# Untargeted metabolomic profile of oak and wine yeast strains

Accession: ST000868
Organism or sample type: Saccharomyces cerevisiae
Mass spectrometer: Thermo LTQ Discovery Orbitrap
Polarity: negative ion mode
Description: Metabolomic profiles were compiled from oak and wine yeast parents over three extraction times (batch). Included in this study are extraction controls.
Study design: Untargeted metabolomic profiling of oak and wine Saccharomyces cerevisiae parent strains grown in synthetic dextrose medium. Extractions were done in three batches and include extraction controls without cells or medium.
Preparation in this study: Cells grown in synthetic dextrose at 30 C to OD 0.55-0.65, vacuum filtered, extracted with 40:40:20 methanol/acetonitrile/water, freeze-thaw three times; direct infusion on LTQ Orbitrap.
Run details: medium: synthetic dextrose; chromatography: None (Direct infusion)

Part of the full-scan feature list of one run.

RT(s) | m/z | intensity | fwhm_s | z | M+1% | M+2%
14 | 168.991 | 8.7e4 | 7 | - | - | -
14 | 184.002 | 8.4e4 | 8 | - | - | -
14 | 72.785 | 6.6e4 | 3 | - | - | -
14 | 72.828 | 5.5e4 | 3 | - | - | -
14 | 88.041 | 4.6e4 | 6 | - | - | -
14 | 83.014 | 4.6e4 | 18 | - | - | -
14 | 293.179 | 4.2e4 | 3 | - | - | -
14 | 72.832 | 4.2e4 | 3 | - | - | -
14 | 532.997 | 3.4e4 | 5 | - | - | -
14 | 488.858 | 2.8e4 | 4 | - | - | -
15 | 383.100 | 6.5e4 | 2 | - | - | -
15 | 785.469 | 5.2e4 | 13 | - | - | -
15 | 354.152 | 4.9e4 | 5 | - | - | -
15 | 163.845 | 7.8e4 | 14 | - | - | -
15 | 163.862 | 7.1e4 | 3 | - | - | -
15 | 163.852 | 7.0e4 | 6 | - | - | -
15 | 194.947 | 6.6e4 | 11 | - | - | -
15 | 163.806 | 6.4e4 | 7 | - | - | -
15 | 72.844 | 5.9e4 | 2 | - | - | -
15 | 352.935 | 5.8e4 | 8 | - | - | -
15 | 72.825 | 5.1e4 | 13 | - | - | -
15 | 72.836 | 4.7e4 | 6 | - | - | -
15 | 127.051 | 3.4e4 | 5 | - | - | -
16 | 101.025 | 5.7e5 | 20 | - | - | -
16 | 145.062 | 3.8e5 | 13 | - | - | -
16 | 655.274 | 2.5e5 | 7 | - | - | -
16 | 359.119 | 2.1e5 | 8 | - | - | -
16 | 655.634 | 1.2e5 | 3 | - | - | -
16 | 325.125 | 9.6e4 | 6 | - | - | -
16 | 326.601 | 9.3e4 | 6 | - | - | -
16 | 156.991 | 7.6e4 | 7 | - | - | -
16 | 72.818 | 6.7e4 | 10 | - | - | -
16 | 163.836 | 6.1e4 | 6 | - | - | -
16 | 72.839 | 5.9e4 | 2 | - | - | -
16 | 72.841 | 5.9e4 | 3 | - | - | -
16 | 72.822 | 5.4e4 | 5 | - | - | -
16 | 217.012 | 5.0e4 | 10 | - | - | -
16 | 270.849 | 4.4e4 | 8 | - | - | -
16 | 72.834 | 4.2e4 | 5 | - | - | -
16 | 72.833 | 3.9e4 | 2 | - | - | -
16 | 118.051 | 3.5e4 | 5 | - | - | -
16 | 183.018 | 3.4e4 | 9 | - | - | -
16 | 72.842 | 2.8e4 | 4 | - | - | -
16 | 654.832 | 1.9e5 | 4 | - | - | -
16 | 655.593 | 1.5e5 | 3 | - | - | -
16 | 163.798 | 9.5e4 | 5 | - | - | -
16 | 656.025 | 3.3e4 | 4 | - | - | -
16 | 118.942 | 3.1e4 | 7 | - | - | -
17 | 131.083 | 1.5e5 | 9 | - | - | -
17 | 72.807 | 8.1e4 | 6 | - | - | -
17 | 205.035 | 6.8e4 | 10 | - | - | -
17 | 72.770 | 5.1e4 | 12 | - | - | -
17 | 115.040 | 3.2e4 | 3 | - | - | -
17 | 163.793 | 9.2e4 | 6 | - | - | -
17 | 163.814 | 7.9e4 | 10 | - | - | -
17 | 72.815 | 4.9e4 | 6 | - | - | -
17 | 199.001 | 3.3e4 | 7 | - | - | -
18 | 163.803 | 1.0e5 | 7 | - | - | -
18 | 376.944 | 3.7e4 | 4 | - | - | -
18 | 157.064 | 1.4e5 | 16 | - | - | -
18 | 366.109 | 6.4e4 | 15 | - | - | -
18 | 72.805 | 6.3e4 | 6 | - | - | -
18 | 163.856 | 5.9e4 | 13 | - | - | -
18 | 173.105 | 5.3e4 | 6 | - | - | -
18 | 397.075 | 3.5e4 | 4 | - | - | -
19 | 655.229 | 4.0e5 | 3 | - | - | -
19 | 654.846 | 3.0e5 | 3 | - | - | -
19 | 655.042 | 2.3e5 | 5 | - | - | -
19 | 326.615 | 2.0e5 | 6 | - | - | -
19 | 162.049 | 9.4e4 | 14 | - | - | -
19 | 159.030 | 7.8e4 | 19 | - | - | -
19 | 163.701 | 4.0e4 | 3 | - | - | -
19 | 190.883 | 3.5e4 | 6 | - | - | -
19 | 247.063 | 3.0e4 | 5 | - | - | -
19 | 72.754 | 5.8e4 | 8 | - | - | -
19 | 158.970 | 4.8e4 | 11 | - | - | -
19 | 699.713 | 3.8e4 | 7 | - | - | -
19 | 232.929 | 3.5e4 | 7 | - | - | -
20 | 655.145 | 2.5e5 | 3 | - | - | -
20 | 163.702 | 5.2e4 | 5 | - | - | -
20 | 163.638 | 4.8e4 | 5 | - | - | -
20 | 326.594 | 1.1e5 | 6 | - | - | -
20 | 163.824 | 7.8e4 | 9 | - | - | -
20 | 72.810 | 5.6e4 | 13 | - | - | -
20 | 419.503 | 3.5e4 | 5 | - | - | -
21 | 654.779 | 3.3e5 | 4 | - | - | -
21 | 236.861 | 2.1e5 | 12 | - | - | -
21 | 115.017 | 9.3e4 | 13 | - | - | -
21 | 163.721 | 7.8e4 | 8 | - | - | -
21 | 72.750 | 6.6e4 | 4 | - | - | -
21 | 163.767 | 6.4e4 | 8 | - | - | -
21 | 195.575 | 5.2e4 | 5 | - | - | -
21 | 163.645 | 4.8e4 | 2 | - | - | -
21 | 367.105 | 2.1e5 | 12 | - | - | -
21 | 163.658 | 8.9e4 | 4 | - | - | -
21 | 163.687 | 8.3e4 | 4 | - | - | -
21 | 272.828 | 7.0e4 | 6 | - | - | -
21 | 163.675 | 6.7e4 | 6 | - | - | -
21 | 72.740 | 4.9e4 | 6 | - | - | -
21 | 72.745 | 4.4e4 | 4 | - | - | -
